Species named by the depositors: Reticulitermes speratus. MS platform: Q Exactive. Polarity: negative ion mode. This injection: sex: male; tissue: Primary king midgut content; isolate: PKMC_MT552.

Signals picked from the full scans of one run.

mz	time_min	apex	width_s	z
410.918	7.37	2.0e4	21	-
457.782	7.37	1.6e4	17	-
241.946	7.37	1.6e4	61	-
340.907	7.37	1.4e4	21	-
396.891	7.40	2.7e4	69	-
400.834	7.40	2.6e4	33	-
255.956	7.40	1.6e4	11	-
538.800	7.43	1.9e4	19	-
260.983	7.43	1.7e4	13	-
544.835	7.43	1.7e4	14	-
327.887	7.43	1.4e4	29	-
274.890	7.43	1.4e4	34	-
532.808	7.46	2.5e4	25	-
485.790	7.46	2.0e4	53	-
419.985	7.46	1.9e4	25	-
534.783	7.46	1.6e4	20	-
402.851	7.46	1.6e4	14	-
311.852	7.49	3.0e4	49	-
375.878	7.49	2.3e4	73	-
439.888	7.49	2.2e4	33	-
387.893	7.49	2.1e4	63	-
312.172	7.49	1.8e4	40	-
277.877	7.49	1.8e4	33	-
333.894	7.49	1.4e4	41	-
441.835	7.52	2.6e4	60	-
604.792	7.52	2.0e4	17	-
556.719	7.52	1.9e4	17	-
254.939	7.52	1.8e4	86	-
389.876	7.52	1.8e4	19	-
350.868	7.52	1.7e4	17	-
265.032	7.52	1.7e4	13	-
504.803	7.56	2.3e4	70	-
361.890	7.56	2.3e4	61	-
304.939	7.56	2.3e4	132	-
651.731	7.56	1.9e4	25	-
478.850	7.60	2.6e4	50	-
298.914	7.60	2.1e4	18	-
327.831	7.60	1.5e4	16	-
427.857	7.60	1.5e4	16	-
405.863	7.63	1.5e4	18	-
